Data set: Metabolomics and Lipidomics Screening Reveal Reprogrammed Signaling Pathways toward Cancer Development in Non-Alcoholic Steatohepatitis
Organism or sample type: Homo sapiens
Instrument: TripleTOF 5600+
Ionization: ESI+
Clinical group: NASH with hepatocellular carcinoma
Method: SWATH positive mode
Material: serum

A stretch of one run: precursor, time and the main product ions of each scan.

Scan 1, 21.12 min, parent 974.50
525.293:61%
531.336:35%
541.268:36%
543.283:36%
950.614:51%
955.510:45%
956.640:45%
957.540:36%
958.036:53%
958.623:66%
959.146:35%
959.613:68%
960.140:37%
960.459:34%
963.454:50%
964.534:42%
964.720:100%
965.706:53%
969.580:33%
969.646:81%
970.680:48%
971.599:38%

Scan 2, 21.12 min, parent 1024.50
569.301:73%
613.326:72%
739.520:95%
1002.058:67%
1002.558:75%
1003.576:81%
1004.622:67%
1005.500:67%
1006.677:95%
1007.694:70%
1009.564:67%
1009.652:89%
1011.633:94%
1015.637:64%
1016.698:100%
1017.596:76%
1017.685:70%
1019.589:73%
1020.617:96%
1021.710:67%
1022.584:78%
1022.673:73%

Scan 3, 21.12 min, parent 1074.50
613.334:53%
651.286:78%
739.512:57%
1051.588:89%
1052.586:58%
1053.575:56%
1053.656:73%
1055.611:58%
1057.656:85%
1059.679:53%
1060.708:61%
1061.676:100%
1062.711:68%
1063.488:56%
1063.610:53%
1064.704:58%
1067.300:87%
1067.662:83%
1068.589:83%
1068.719:53%
1071.679:83%
1072.773:68%

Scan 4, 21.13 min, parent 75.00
51.024:6%
53.001:10%
53.038:6%
55.054:3%
58.029:2%
58.872:5%
59.048:100%
60.047:10%
61.030:12%
65.039:4%
66.044:2%
67.050:3%
69.043:8%
70.064:10%
72.042:4%
72.080:3%
73.068:3%

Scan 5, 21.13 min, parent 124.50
55.055:13%
58.066:38%
59.050:100%
65.039:37%
72.082:15%
73.065:40%
77.038:21%
79.056:15%
80.049:10%
81.070:10%
91.053:30%
93.032:11%
93.061:18%
106.067:10%
107.073:11%
108.080:19%
109.065:13%
118.087:88%
119.038:10%
121.030:34%
121.092:12%
122.097:26%

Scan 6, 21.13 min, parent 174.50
65.039:9%
73.066:15%
81.069:9%
89.064:9%
102.092:22%
107.082:8%
112.897:11%
121.100:9%
128.065:9%
130.063:8%
135.044:11%
135.101:21%
143.080:11%
149.023:35%
158.096:19%
158.153:100%
159.085:15%
161.098:8%
162.127:14%
163.041:11%
163.130:12%
170.097:17%

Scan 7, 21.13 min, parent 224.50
91.052:13%
93.068:16%
105.069:15%
121.029:13%
121.100:13%
128.062:14%
131.086:15%
133.099:18%
145.101:20%
149.022:100%
155.065:13%
159.066:26%
173.082:13%
175.145:13%
177.130:17%
205.157:71%
207.169:20%
214.251:13%
217.109:21%
219.172:17%
220.180:28%
221.189:22%

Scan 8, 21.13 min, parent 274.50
57.068:3%
67.053:2%
81.068:2%
95.085:3%
121.027:4%
149.022:100%
150.025:12%
205.086:6%
251.199:2%
256.295:7%
270.277:5%

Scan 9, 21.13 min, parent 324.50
95.084:44%
109.102:31%
133.097:33%
139.003:75%
147.081:43%
151.099:68%
157.014:41%
161.131:41%
199.168:33%
279.234:42%
281.250:41%
283.262:40%
301.146:66%
304.301:86%
305.128:51%
307.261:42%
309.241:35%
311.260:100%
312.266:35%
315.238:35%
317.121:45%
319.282:44%

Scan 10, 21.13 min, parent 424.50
185.081:36%
273.067:39%
333.276:42%
357.278:85%
359.293:55%
361.307:32%
375.293:66%
377.308:47%
383.290:36%
385.310:60%
387.318:53%
401.308:57%
403.320:82%
405.330:70%
413.223:60%
413.302:60%
415.289:96%
415.349:39%
416.282:34%
417.315:44%
419.316:78%
421.332:100%

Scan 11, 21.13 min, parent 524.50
281.049:33%
327.200:35%
389.340:33%
457.369:39%
473.360:40%
475.380:65%
491.368:46%
493.386:48%
501.392:100%
502.391:39%
503.313:77%
503.400:33%
505.328:78%
506.326:33%
507.348:65%
509.326:62%
511.357:37%
513.353:71%
515.368:77%
517.384:41%
519.402:91%
520.408:38%

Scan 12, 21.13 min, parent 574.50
279.232:45%
309.279:68%
371.227:32%
519.401:35%
550.628:100%
551.347:50%
551.630:56%
553.331:30%
555.351:64%
557.363:92%
558.366:41%
559.397:99%
559.467:46%
560.396:36%
561.481:39%
563.425:32%
567.285:36%
569.304:50%
570.457:72%
571.337:72%
571.455:32%
572.344:33%
